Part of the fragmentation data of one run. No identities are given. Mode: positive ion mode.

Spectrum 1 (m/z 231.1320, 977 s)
low [<5%]: 183.1287 / 110.1010 / 107.0587
mid [5-20%]: 161.0544 / 146.1109 / 145.1025 / 143.0884 / 133.0976 / 131.0943 / 131.0476 / 130.0869 / 117.0734 / 105.0686 / 96.0185 / 93.0698 / 81.0355
high [>20%]: 109.0642 / 95.0146

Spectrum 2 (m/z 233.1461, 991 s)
mid [5-20%]: 173.0947 / 159.0799 / 147.1150 / 145.1052 / 144.0950 / 135.0815 / 131.0861 / 119.0832 / 107.0481 / 105.0701 / 96.0149 / 95.0473 / 93.0681 / 91.0536 / 81.0695
high [>20%]: 177.0895 / 109.0624 / 95.0118

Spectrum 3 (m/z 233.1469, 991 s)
low [<5%]: 159.0817 / 145.1035 / 143.0791 / 130.0912 / 121.0944 / 117.0687 / 79.0567
mid [5-20%]: 178.0901 / 157.1032 / 131.0847 / 107.0498 / 105.0683 / 97.0273 / 96.0151 / 81.0704
high [>20%]: 177.0916 / 109.0636 / 95.0129

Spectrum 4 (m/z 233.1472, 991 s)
low [<5%]: 161.0907 / 155.0851 / 131.0480 / 119.0848 / 107.0852 / 79.0543
mid [5-20%]: 157.1024 / 145.0989 / 131.0845 / 129.0752 / 109.0638 / 105.0688 / 97.0258 / 96.0159 / 95.0490 / 81.0675
high [>20%]: 177.0907 / 95.0123

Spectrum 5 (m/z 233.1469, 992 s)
low [<5%]: 178.0948 / 159.0799 / 131.0841 / 123.1136 / 107.0849 / 107.0494 / 97.0303 / 91.0569
mid [5-20%]: 145.1019 / 135.0801 / 115.0521 / 105.0688 / 96.0163 / 81.0697 / 79.0528
high [>20%]: 177.0905 / 109.0638 / 95.0123

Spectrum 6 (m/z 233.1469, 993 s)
low [<5%]: 178.0930 / 157.0981 / 107.0848 / 107.0502 / 105.0719 / 97.0282 / 93.0687 / 81.0326 / 79.0545 / 69.0321
mid [5-20%]: 145.0987 / 131.0836 / 96.0165 / 91.0532 / 81.0695
high [>20%]: 177.0918 / 109.0637 / 95.0124

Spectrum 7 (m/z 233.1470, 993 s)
low [<5%]: 178.0937 / 173.0961 / 157.0993 / 107.0845 / 97.0269 / 95.0471 / 93.0695 / 91.0552 / 81.0326 / 79.0531
mid [5-20%]: 145.0990 / 131.0856 / 105.0699 / 96.0156 / 81.0691
high [>20%]: 177.0915 / 109.0644 / 95.0125

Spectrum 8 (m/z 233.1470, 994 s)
low [<5%]: 178.0969 / 173.0960 / 157.0991 / 131.0860 / 129.0701 / 107.0848 / 105.0692 / 97.0274 / 93.0696 / 91.0537 / 81.0352 / 79.0533
mid [5-20%]: 145.1002 / 96.0162 / 81.0696
high [>20%]: 177.0907 / 109.0644 / 95.0124

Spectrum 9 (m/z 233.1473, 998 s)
low [<5%]: 178.0940 / 173.0958 / 159.0802 / 157.0999 / 107.0842 / 107.0476 / 97.0277 / 96.0161 / 93.0695 / 91.0538 / 79.0539
mid [5-20%]: 145.1009 / 131.0843 / 109.0645 / 105.0693 / 81.0694
high [>20%]: 177.0906 / 95.0125

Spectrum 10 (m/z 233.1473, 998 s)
low [<5%]: 178.0956 / 173.0956 / 157.1000 / 155.0846 / 107.0843 / 107.0490 / 97.0282 / 96.0173 / 93.0697 / 91.0545 / 79.0541
mid [5-20%]: 145.1001 / 131.0855 / 105.0689 / 81.0700
high [>20%]: 177.0907 / 109.0648 / 95.0125

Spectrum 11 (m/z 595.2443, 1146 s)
mid [5-20%]: 345.1835
high [>20%]: 595.2524

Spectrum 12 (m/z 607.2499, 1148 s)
mid [5-20%]: 548.3463 / 113.0519
high [>20%]: 607.2579

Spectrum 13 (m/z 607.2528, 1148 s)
low [<5%]: 547.2246 / 420.3044 / 156.1089
high [>20%]: 607.2514

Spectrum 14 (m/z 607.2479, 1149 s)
low [<5%]: 165.1239
high [>20%]: 607.2563

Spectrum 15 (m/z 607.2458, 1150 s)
low [<5%]: 593.9725 / 548.2397 / 547.2326 / 413.2300 / 353.1982
high [>20%]: 607.2532

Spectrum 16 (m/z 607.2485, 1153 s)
low [<5%]: 579.2565 / 548.2162 / 547.2265 / 348.2471
high [>20%]: 607.2529

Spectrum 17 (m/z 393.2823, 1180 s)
mid [5-20%]: 378.2547 / 241.1849 / 199.1431 / 189.1667 / 173.1298 / 159.1191 / 151.1106 / 149.1319 / 147.1113 / 145.0976 / 133.0971 / 107.0831 / 95.0872 / 85.1011 / 83.0844 / 81.0670
high [>20%]: 377.2630 / 376.2544

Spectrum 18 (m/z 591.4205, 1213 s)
low [<5%]: 503.2940 / 429.3813
mid [5-20%]: 430.3656 / 413.3622 / 412.4418 / 411.4980 / 411.4457
high [>20%]: 412.3579 / 411.3631

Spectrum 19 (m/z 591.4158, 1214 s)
low [<5%]: 430.4756 / 325.2274 / 315.1183 / 313.3011
mid [5-20%]: 429.3640 / 413.3735
high [>20%]: 412.3643 / 411.3616

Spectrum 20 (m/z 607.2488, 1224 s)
low [<5%]: 548.2500 / 547.2520
mid [5-20%]: 313.3407
high [>20%]: 607.2512

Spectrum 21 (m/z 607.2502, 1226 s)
low [<5%]: 549.3484 / 547.2755 / 547.2278 / 512.4104 / 358.1869 / 169.1373
high [>20%]: 607.2469

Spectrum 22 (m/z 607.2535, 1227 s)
low [<5%]: 590.3441 / 548.2198 / 547.3631 / 547.2251 / 493.4258
high [>20%]: 607.2473

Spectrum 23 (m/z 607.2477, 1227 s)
low [<5%]: 548.2404 / 547.2469 / 205.1818
high [>20%]: 607.2489

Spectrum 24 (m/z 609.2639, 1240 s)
low [<5%]: 531.2581
mid [5-20%]: 592.2507 / 591.2516
high [>20%]: 609.2615

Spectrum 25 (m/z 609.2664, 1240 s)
low [<5%]: 431.3814 / 209.1579
mid [5-20%]: 592.2569 / 591.2632 / 559.2498 / 401.1862
high [>20%]: 609.2688

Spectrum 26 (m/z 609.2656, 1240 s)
low [<5%]: 592.3375 / 581.1086 / 577.2544 / 549.2505 / 548.8611 / 515.2565
mid [5-20%]: 592.2393 / 591.2542
high [>20%]: 609.2695

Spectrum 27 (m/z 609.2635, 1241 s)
low [<5%]: 607.2451 / 561.2579 / 559.2266 / 531.2274 / 516.2691 / 413.4427 / 165.1238 / 151.0700
mid [5-20%]: 592.2567 / 591.2510
high [>20%]: 609.2662

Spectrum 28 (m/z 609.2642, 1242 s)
low [<5%]: 593.2480 / 592.2596 / 541.2036 / 531.2280 / 477.2768 / 395.3574 / 220.0817
mid [5-20%]: 591.2544
high [>20%]: 609.2672

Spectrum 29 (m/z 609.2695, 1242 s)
low [<5%]: 577.2485 / 414.3719 / 395.3803 / 360.0501
mid [5-20%]: 592.2784 / 591.2556
high [>20%]: 609.2650

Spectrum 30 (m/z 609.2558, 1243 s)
mid [5-20%]: 550.3007 / 201.0936
high [>20%]: 593.2805 / 592.2618 / 591.2573 / 361.1500 / 173.1223

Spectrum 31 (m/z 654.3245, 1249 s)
low [<5%]: 417.1084
mid [5-20%]: 640.3200 / 639.3209 / 638.4586 / 582.2377 / 155.1235
high [>20%]: 638.3153 / 637.3005 / 581.2352

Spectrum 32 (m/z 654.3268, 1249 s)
low [<5%]: 637.5643 / 637.5142 / 603.4552 / 419.2579 / 231.1874 / 81.0796
mid [5-20%]: 639.2908 / 582.2452 / 581.2424
high [>20%]: 638.3045 / 637.2982

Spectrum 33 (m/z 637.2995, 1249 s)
low [<5%]: 624.8747 / 583.3356 / 545.2251 / 393.0778 / 373.3200
mid [5-20%]: 583.2442 / 581.4797 / 526.1737 / 525.1672
high [>20%]: 637.3022 / 582.2425 / 581.2363

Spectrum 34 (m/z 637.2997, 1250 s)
low [<5%]: 621.2859 / 583.3135 / 581.4738 / 580.4059 / 449.3591 / 393.0885 / 389.4813 / 201.1566 / 81.0757
mid [5-20%]: 583.2459 / 525.1712
high [>20%]: 637.2989 / 582.2401 / 581.2432

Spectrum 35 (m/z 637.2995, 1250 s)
low [<5%]: 526.1655 / 490.3446
mid [5-20%]: 583.2374 / 525.1780 / 393.0915
high [>20%]: 637.3042 / 582.2446 / 581.2385

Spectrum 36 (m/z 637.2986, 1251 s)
low [<5%]: 621.2927 / 582.4516 / 581.4256 / 526.1781 / 393.0848 / 336.9181 / 147.1171 / 83.0493
mid [5-20%]: 583.2389 / 525.1817
high [>20%]: 637.3017 / 582.2418 / 581.2386

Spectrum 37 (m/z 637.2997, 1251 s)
low [<5%]: 635.3898 / 583.2410 / 526.1608 / 393.0799 / 337.0540 / 337.0194 / 91.0549 / 86.0705
mid [5-20%]: 525.1931
high [>20%]: 637.3034 / 582.2380 / 581.2406

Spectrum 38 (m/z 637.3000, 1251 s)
low [<5%]: 583.2621 / 581.4514 / 526.1768 / 525.2809 / 425.4010 / 394.0838 / 393.0913 / 147.1790 / 147.1148
mid [5-20%]: 525.1791
high [>20%]: 637.3019 / 582.2411 / 581.2410

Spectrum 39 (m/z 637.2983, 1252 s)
low [<5%]: 584.2405 / 581.4695 / 526.1766 / 449.1609 / 393.0862 / 337.0056
mid [5-20%]: 583.2474 / 525.1773
high [>20%]: 637.3008 / 582.2443 / 581.2393

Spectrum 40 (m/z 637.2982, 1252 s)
low [<5%]: 608.0819 / 526.2421 / 526.1817 / 393.0800 / 337.0302 / 147.1154
mid [5-20%]: 583.2464 / 525.1832
high [>20%]: 637.2999 / 582.2440 / 581.2369

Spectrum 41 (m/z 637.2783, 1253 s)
low [<5%]: 582.4032 / 526.1774 / 469.1172 / 337.0258 / 320.7823 / 147.1126
mid [5-20%]: 583.2465 / 525.1686 / 393.1040
high [>20%]: 582.2492 / 581.2391

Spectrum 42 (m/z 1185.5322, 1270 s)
low [<5%]: 594.4393 / 401.2328
mid [5-20%]: 595.2767
high [>20%]: 594.2832 / 593.2711

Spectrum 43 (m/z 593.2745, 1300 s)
mid [5-20%]: 533.2612
high [>20%]: 593.2719

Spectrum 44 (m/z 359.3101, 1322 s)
mid [5-20%]: 341.3082 / 125.1294 / 123.1152 / 113.1288 / 111.1160 / 110.1032 / 99.1174 / 72.0886 / 69.0690 / 67.0538
high [>20%]: 267.2653 / 109.0999 / 97.1019 / 95.0853 / 85.0999 / 83.0847 / 81.0687 / 71.0850

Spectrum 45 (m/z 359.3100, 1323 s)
mid [5-20%]: 342.3040 / 285.2812 / 137.1328 / 111.1151 / 99.1140 / 96.0892 / 69.0678 / 67.0572
high [>20%]: 341.3046 / 267.2678 / 123.1178 / 109.1012 / 97.1010 / 95.0848 / 85.0999 / 83.0837 / 81.0705 / 71.0845

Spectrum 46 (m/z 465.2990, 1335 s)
low [<5%]: 327.0141 / 207.0637 / 191.1022
mid [5-20%]: 235.1515 / 234.1542 / 177.0849 / 165.1246 / 160.1183 / 110.0663 / 95.0129
high [>20%]: 233.1537

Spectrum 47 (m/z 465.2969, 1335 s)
low [<5%]: 449.3531 / 215.1414 / 199.1426 / 191.0978 / 178.0943 / 175.1070 / 173.1292 / 173.0990 / 166.1372 / 159.1156 / 147.1118 / 137.1545 / 95.0128
mid [5-20%]: 234.1537 / 177.0899 / 165.1248
high [>20%]: 233.1523

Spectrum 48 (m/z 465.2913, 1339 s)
low [<5%]: 235.1506 / 215.1400 / 191.1037 / 189.1215 / 187.1484 / 178.0897 / 175.1106 / 173.1007 / 147.1162 / 123.1155 / 121.1037 / 107.0865 / 105.0719
mid [5-20%]: 234.1555 / 177.0911 / 165.1272 / 95.0118
high [>20%]: 233.1523

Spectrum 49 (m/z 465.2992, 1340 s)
low [<5%]: 235.1592 / 215.1442 / 191.1049 / 189.1153 / 178.0865 / 166.1285 / 165.1708 / 147.1125 / 145.1010 / 109.0622 / 107.0846 / 97.1043 / 95.0130 / 85.0982
mid [5-20%]: 234.1565 / 177.0908 / 165.1238
high [>20%]: 233.1530

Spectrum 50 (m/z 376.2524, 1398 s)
mid [5-20%]: 358.2787 / 358.2229 / 293.1847 / 292.2025
high [>20%]: 376.2565 / 302.1848

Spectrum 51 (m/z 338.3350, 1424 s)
high [>20%]: 149.1331 / 135.1167 / 128.1028 / 125.0935 / 121.1000 / 114.0892 / 111.1167 / 109.0995 / 107.0843 / 100.0756 / 97.0999 / 97.0644 / 95.0843 / 85.0991 / 83.0856 / 81.0682 / 71.0856 / 69.0685

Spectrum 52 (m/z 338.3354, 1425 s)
high [>20%]: 139.1098 / 135.1184 / 128.1038 / 123.1164 / 121.1000 / 114.0909 / 111.1143 / 111.0801 / 109.1023 / 100.0771 / 97.1009 / 97.0649 / 95.0847 / 85.1006 / 83.0846 / 81.0682 / 71.0860 / 69.0689

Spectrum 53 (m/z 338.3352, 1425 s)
mid [5-20%]: 86.0587
high [>20%]: 128.1042 / 121.1030 / 114.0899 / 111.1185 / 111.0806 / 109.0993 / 107.0848 / 100.0750 / 97.1024 / 97.0642 / 95.0859 / 93.0689 / 85.1015 / 83.0854 / 81.0707 / 71.0845 / 69.0689

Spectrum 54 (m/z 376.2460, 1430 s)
high [>20%]: 344.3726 / 302.1851 / 293.1883 / 292.2037 / 209.1306

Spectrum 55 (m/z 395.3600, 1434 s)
low [<5%]: 117.0659
mid [5-20%]: 378.2595 / 302.1778 / 147.1184 / 145.1035 / 133.1124 / 107.0797 / 69.0656
high [>20%]: 377.2624 / 376.2598

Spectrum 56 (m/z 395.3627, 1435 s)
low [<5%]: 358.2697 / 210.1280 / 187.1487 / 159.1160 / 145.0949 / 133.0967 / 105.0845 / 69.0661
mid [5-20%]: 378.2589 / 293.1799 / 289.2949 / 147.1171 / 121.0983 / 81.0688
high [>20%]: 377.2625 / 376.2597

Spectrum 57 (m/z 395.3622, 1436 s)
low [<5%]: 133.0993 / 131.0816 / 109.1009
mid [5-20%]: 395.3650 / 378.2629 / 302.1856 / 147.1171 / 95.0833 / 93.0951 / 85.0950 / 81.0699
high [>20%]: 377.2613 / 376.2560

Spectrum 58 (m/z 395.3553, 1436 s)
low [<5%]: 131.0829 / 91.0525 / 79.0605
mid [5-20%]: 378.2564 / 288.3294 / 147.1184 / 145.0969 / 133.0974 / 121.0979 / 111.1150 / 105.0666 / 95.0872 / 85.1008 / 81.0728
high [>20%]: 377.2632 / 376.2567

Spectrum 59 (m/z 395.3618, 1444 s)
low [<5%]: 173.1498 / 159.1203 / 131.0896 / 123.1055 / 109.1059 / 97.1017 / 83.0829 / 81.0666
mid [5-20%]: 378.2650 / 194.1194 / 147.1135 / 135.1351 / 107.0824 / 95.0848 / 71.0854 / 69.0714
high [>20%]: 377.2587 / 376.2599

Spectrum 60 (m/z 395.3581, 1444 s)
mid [5-20%]: 378.3420 / 205.1953 / 194.1135 / 159.1127 / 149.1292 / 145.1012 / 135.1136 / 133.0992 / 121.0951 / 109.1016 / 107.0836 / 105.0724 / 83.0867 / 81.0677 / 65.0437
high [>20%]: 378.2639 / 377.2621 / 376.2607

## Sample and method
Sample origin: Eremophila weldii
MS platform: micrOTOF-Q II
Material: leaf extract
Phylogenetic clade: h10
Setting: eremean
Study: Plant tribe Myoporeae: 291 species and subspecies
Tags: Eremophila, Scrophulariaceae, Myoporeae, diterpenoid, serrulatane, viscidane
